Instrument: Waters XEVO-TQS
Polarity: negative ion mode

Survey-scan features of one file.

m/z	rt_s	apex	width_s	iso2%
93.016	387	1.6e6	21	-
76.945	387	1.2e6	13	-
498.567	387	1.1e6	45	-
198.909	387	1.1e6	16	-
250.829	387	8.6e5	21	-
127.717	390	1.5e6	18	-
141.353	390	1.4e6	29	-
255.694	390	1.3e6	34	-
211.073	390	1.2e6	32	-
477.763	390	1.2e6	16	-
76.881	390	1.1e6	18	-
135.975	390	1.0e6	21	-
265.297	393	1.6e6	42	-
292.633	393	1.4e6	24	-
158.896	393	1.4e6	29	-
136.104	393	1.1e6	13	-
233.160	393	9.5e5	21	-
479.427	393	9.4e5	21	-
268.818	393	8.2e5	40	-
269.074	395	1.5e6	18	-
88.918	395	7.5e5	13	-
137.896	395	6.6e5	11	-
232.903	398	1.2e6	47	-
126.052	398	1.1e6	18	-
123.619	398	1.0e6	29	-
255.950	398	9.7e5	18	-
478.595	401	1.3e6	21	-
256.334	401	1.1e6	32	-
59.979	401	1.1e6	18	-
451.518	401	8.4e5	32	-
119.201	403	1.7e6	92	-
256.014	403	1.5e6	18	-
196.924	403	1.2e6	11	-
123.683	403	1.1e6	13	-
232.839	403	9.1e5	37	-
266.705	406	1.6e6	42	-
283.606	406	1.5e6	47	-
158.511	406	1.1e6	24	-
217.347	406	8.7e5	50	-
292.761	408	1.3e6	26	-
232.711	408	1.2e6	34	-
120.546	408	1.2e6	16	-
155.182	408	9.0e5	63	-
168.883	411	1.7e6	21	-
255.630	411	1.3e6	50	-
266.769	411	1.2e6	18	-
174.901	411	1.2e6	26	-
196.732	411	1.1e6	32	-
118.817	414	1.4e6	32	-
498.631	414	1.3e6	13	-
124.003	414	1.1e6	26	-
160.496	416	1.5e6	24	-
88.982	416	9.1e5	21	-
147.051	416	9.0e5	13	-
154.606	419	1.6e6	26	-
352.936	419	1.5e6	16	-
451.262	419	1.0e6	13	-
127.781	419	9.7e5	13	-
201.278	419	9.6e5	29	-
233.031	422	1.6e6	21	-
128.293	422	1.4e6	29	-
266.833	422	1.4e6	18	-
123.875	422	1.3e6	92	-
173.941	422	1.3e6	18	-
184.888	422	1.1e6	24	-
119.265	422	1.1e6	40	-
284.502	424	1.3e6	26	-
124.067	424	1.2e6	16	-
266.577	424	1.2e6	24	-
89.046	424	9.9e5	32	-
158.832	427	1.6e6	26	-
238.857	427	1.5e6	50	-
135.079	430	1.5e6	53	-
234.696	430	1.4e6	21	-
238.921	430	1.2e6	34	-
273.043	430	1.2e6	18	-
156.975	430	1.1e6	32	-
238.793	432	1.6e6	21	-
234.952	432	1.4e6	29	-
196.668	432	1.3e6	29	-
135.143	432	1.2e6	61	-
134.503	432	1.2e6	42	-
197.180	432	1.1e6	16	-
287.063	432	8.7e5	24	-
156.655	435	1.6e6	24	-
134.631	435	1.5e6	37	-
265.297	435	1.5e6	34	-
240.714	435	1.4e6	63	-
120.674	435	1.4e6	32	-
238.601	435	1.3e6	21	-
450.814	435	1.3e6	40	-
137.256	435	1.3e6	40	-
134.823	435	1.2e6	37	-
134.567	435	1.1e6	47	-
282.646	437	1.3e6	26	-
156.911	437	1.2e6	45	-
164.401	440	1.6e6	53	-
200.829	440	1.5e6	63	-
241.226	440	1.5e6	18	-
194.427	440	1.4e6	42	-
264.785	440	1.4e6	40	-
238.729	440	1.4e6	47	-
156.783	440	1.2e6	45	-
240.522	440	1.2e6	18	-
197.052	443	1.7e6	82	-
154.798	443	1.4e6	76	-
137.192	445	1.6e6	47	-
267.025	445	1.3e6	26	-
264.657	445	1.1e6	24	-
288.792	448	1.4e6	37	-
127.652	448	1.1e6	18	-
127.909	451	1.4e6	40	-
232.519	451	1.3e6	45	-
179.959	453	1.7e6	18	-
173.300	453	1.5e6	18	-
76.945	453	1.5e6	32	-
208.768	453	1.1e6	26	-
118.689	456	1.2e6	40	-
128.101	459	1.4e6	113	-
264.721	459	1.3e6	47	-
212.929	459	9.1e5	18	-
208.512	461	1.6e6	24	-
76.753	461	1.2e6	37	-
209.152	461	9.1e5	29	-
232.903	464	1.6e6	71	-
293.017	464	1.5e6	18	-
136.552	464	1.2e6	66	-
180.279	464	9.4e5	16	-
451.006	464	7.5e5	24	-
159.024	464	7.2e5	18	-
292.761	466	1.4e6	16	-
60.107	466	1.1e6	21	-
478.339	466	1.0e6	42	-
255.694	469	1.5e6	26	-
478.083	469	9.5e5	16	-
174.709	469	9.1e5	29	-
156.975	469	8.9e5	24	-
93.016	469	8.7e5	18	-
175.093	472	1.6e6	11	-
180.023	472	1.4e6	21	-
179.895	472	1.3e6	16	-
425.336	472	1.2e6	16	-
252.941	472	1.2e6	18	-
282.710	472	1.1e6	34	-
286.423	472	8.8e5	24	-
181.239	472	7.9e5	11	-
426.169	474	1.6e6	40	-
288.856	474	1.1e6	24	-
426.361	474	9.7e5	21	-
273.043	474	9.5e5	13	-
286.487	477	1.4e6	37	-
195.772	480	1.7e6	13	-
241.162	480	1.6e6	47	-
224.581	480	1.5e6	26	-
252.813	480	1.1e6	16	-
250.957	482	1.7e6	24	-
174.901	482	1.7e6	34	-
251.021	482	1.1e6	16	-
256.014	482	1.1e6	24	-
426.233	485	1.2e6	32	-
478.467	488	1.4e6	34	-
252.749	488	1.2e6	16	-
211.073	488	1.2e6	34	-
286.935	490	1.6e6	18	-
286.743	490	1.5e6	37	-
136.616	490	1.4e6	100	-
76.945	490	1.3e6	16	-
175.157	490	1.3e6	66	-
233.224	493	1.3e6	26	-
96.793	493	9.5e5	32	-
137.320	495	1.4e6	24	-
76.561	495	1.4e6	26	-
450.558	495	1.2e6	21	-
185.080	495	1.1e6	29	-
78.994	495	1.1e6	16	-
135.079	498	1.7e6	29	-
210.689	498	1.4e6	71	-
506.952	498	1.4e6	29	-
293.337	498	1.3e6	50	-
527.564	498	1.2e6	13	-
426.297	498	1.2e6	16	-
251.149	498	1.0e6	18	-
179.831	498	9.6e5	29	-
506.760	501	1.5e6	18	-
286.679	501	1.4e6	29	-
265.361	501	1.3e6	21	-
128.293	501	1.2e6	37	-
272.915	501	1.2e6	21	-
264.593	501	1.1e6	37	-
96.665	503	1.4e6	21	-
120.674	503	1.4e6	42	-
201.214	503	1.0e6	32	-
134.823	506	1.7e6	24	-
264.657	506	1.7e6	58	-
128.229	506	1.0e6	47	-
236.745	509	1.2e6	16	-
174.837	509	1.2e6	21	-
154.414	509	1.1e6	32	-
134.887	511	1.4e6	29	-
159.024	511	1.1e6	18	-
96.601	511	1.1e6	18	-
78.674	511	1.1e6	21	-
283.542	514	1.6e6	53	-
196.092	514	1.5e6	32	-
175.093	514	1.3e6	21	-
287.191	517	1.5e6	16	-
78.546	517	1.4e6	37	-
224.837	517	1.3e6	21	-
250.701	517	1.2e6	34	-
141.289	517	1.2e6	40	-
96.729	517	1.0e6	34	-
76.817	519	1.6e6	26	-
265.361	519	1.3e6	18	-
135.143	519	1.3e6	16	-
234.888	519	1.2e6	13	-
197.308	519	1.1e6	37	-
135.015	519	9.1e5	37	-
154.478	522	1.5e6	50	-
287.063	522	1.5e6	55	-
79.058	522	1.3e6	45	-
78.802	522	1.2e6	37	-
195.900	522	1.1e6	53	-
156.783	522	1.1e6	24	-
78.994	524	1.5e6	21	-
136.616	524	1.5e6	21	-
273.171	524	1.3e6	21	-
135.911	524	1.3e6	16	-
286.423	524	1.1e6	71	-
211.009	524	1.1e6	34	-
173.685	524	9.6e5	18	-
191.290	527	1.6e6	50	-
128.037	527	1.5e6	95	-
293.273	527	1.3e6	21	-
195.836	527	1.1e6	26	-
209.280	530	1.3e6	32	-
210.817	532	1.6e6	61	-
194.299	532	1.3e6	32	-
196.476	532	1.2e6	79	-
195.772	532	1.2e6	74	-
78.738	532	1.2e6	69	-
155.182	535	1.6e6	79	-
195.708	535	1.6e6	37	-
283.478	535	1.5e6	21	-
128.165	535	1.3e6	111	-
288.407	535	8.1e5	11	-
208.448	538	1.6e6	74	-
286.871	538	1.5e6	97	-
250.893	538	1.2e6	21	-
209.216	538	1.1e6	18	-
221.060	538	9.7e5	18	-
286.999	540	1.5e6	32	-
137.256	540	1.5e6	18	-
286.679	540	1.2e6	37	-
272.851	540	1.0e6	40	-
241.162	540	9.1e5	18	-
137.000	543	1.6e6	42	-
272.659	543	1.5e6	29	-
175.029	543	1.4e6	37	-
168.883	543	1.4e6	13	-
208.512	543	1.3e6	37	-
288.471	543	1.3e6	18	-
288.792	543	1.1e6	29	-
272.339	543	1.1e6	29	-
272.979	543	9.8e5	18	-
307.036	543	9.6e5	18	-
136.680	545	1.6e6	47	-
250.829	545	1.5e6	37	-
134.887	545	1.5e6	18	-
292.633	545	1.4e6	32	-
233.224	545	1.4e6	32	-
195.644	545	1.4e6	29	-
110.942	545	1.1e6	26	-
256.014	545	1.1e6	21	-
78.930	545	1.1e6	29	-
78.674	545	8.0e5	13	-
286.359	548	1.5e6	13	-
134.951	548	1.5e6	18	-
128.293	548	1.2e6	26	-
120.994	551	1.4e6	24	-
252.813	551	1.3e6	29	-
118.561	551	1.2e6	21	-
175.093	551	1.1e6	24	-
236.745	551	9.3e5	18	-
136.168	553	1.3e6	37	-
195.964	553	1.3e6	21	-
450.878	553	1.1e6	32	-
268.626	553	9.5e5	29	-
272.723	556	1.4e6	45	-
210.689	556	8.4e5	26	-
197.244	559	1.6e6	74	-
250.765	559	9.7e5	18	-
292.889	561	1.6e6	11	-
339.045	561	1.1e6	29	-
283.606	564	1.1e6	29	-
293.401	564	1.1e6	21	-
154.350	564	9.2e5	16	-
287.127	567	1.5e6	26	-
632.284	567	1.4e6	11	-
286.807	567	1.3e6	32	-
184.696	569	1.2e6	24	-
217.219	569	9.6e5	26	-
498.887	572	1.7e6	47	-
136.936	572	1.3e6	21	-
267.218	572	1.2e6	26	-
76.881	574	1.5e6	82	-
325.089	574	1.3e6	13	-
284.246	574	1.3e6	26	-
632.092	574	1.2e6	21	-
268.818	574	9.4e5	11	-
93.144	574	7.6e5	18	-
77.265	574	7.5e5	21	-
76.497	577	1.5e6	45	-
152.173	577	1.4e6	24	-
268.946	577	1.4e6	29	-
172.404	580	1.6e6	40	-
240.842	580	1.6e6	18	-
136.104	580	1.2e6	47	-
266.961	580	1.2e6	40	-
76.561	580	1.1e6	45	-
185.016	580	1.1e6	37	-
152.301	580	8.9e5	34	-
135.911	582	1.6e6	24	-
137.064	582	1.5e6	26	-
196.476	582	9.9e5	13	-
76.817	588	1.5e6	58	-
266.705	588	1.4e6	32	-
209.152	588	1.0e6	13	-
97.241	588	9.6e5	34	-
366.827	590	1.3e6	16	-
135.783	590	1.0e6	26	-
293.017	593	1.5e6	55	-
267.346	593	1.4e6	34	-
267.410	593	1.0e6	16	-
61.451	593	1.0e6	16	-
292.825	596	1.7e6	50	-
137.000	596	1.6e6	45	-
264.657	596	1.5e6	26	-
325.025	596	1.5e6	16	-
248.844	596	1.3e6	40	-
308.957	596	1.1e6	50	-
479.299	598	1.3e6	34	-
268.626	598	1.3e6	18	-
157.039	598	1.2e6	29	-
690.659	598	9.3e5	24	-
118.689	601	1.6e6	113	-
269.202	601	1.5e6	82	-
216.835	601	1.3e6	26	-
227.270	601	9.3e5	50	-
118.497	603	1.6e6	21	-
498.631	603	9.9e5	18	-
265.425	606	1.6e6	32	-
451.902	606	1.4e6	26	-
452.222	606	1.4e6	50	-
256.590	606	1.3e6	45	-
227.206	606	1.1e6	42	-
180.471	609	1.4e6	53	-
135.591	609	1.3e6	24	-
253.197	609	1.3e6	13	-
140.585	611	1.5e6	16	-
137.896	611	1.5e6	21	-
199.037	611	1.4e6	18	-
118.561	611	1.3e6	21	-
252.813	611	1.3e6	29	-
93.144	611	1.3e6	29	-
478.979	611	1.3e6	24	-
310.877	611	9.9e5	18	-
451.774	614	1.6e6	26	-
133.735	614	1.5e6	26	-
154.862	614	1.4e6	34	-
119.329	614	1.3e6	69	-
198.973	614	1.3e6	45	-
452.030	614	1.3e6	21	-
154.606	617	1.5e6	21	-
576.468	617	1.2e6	29	-
339.237	617	1.2e6	26	-
137.128	617	1.1e6	29	-
92.695	617	1.1e6	16	-
284.566	619	1.6e6	24	-
136.040	619	1.2e6	18	-
281.045	619	1.2e6	47	-
134.247	619	1.2e6	24	-
240.970	619	1.1e6	21	-
136.616	622	1.7e6	16	-
76.561	622	1.0e6	29	-
281.237	622	9.5e5	26	-
241.098	625	1.7e6	16	-
284.502	625	1.5e6	63	-
184.952	625	1.4e6	26	-
311.198	625	1.4e6	24	-
240.778	625	1.2e6	34	-
498.375	625	1.1e6	24	-
226.950	625	1.1e6	11	-
339.045	627	1.5e6	34	-
253.133	627	1.5e6	37	-
269.010	627	1.3e6	24	-
479.555	627	1.2e6	34	-
156.911	627	1.0e6	13	-
248.908	627	9.9e5	21	-
217.091	627	8.4e5	18	-
325.153	630	1.5e6	45	-
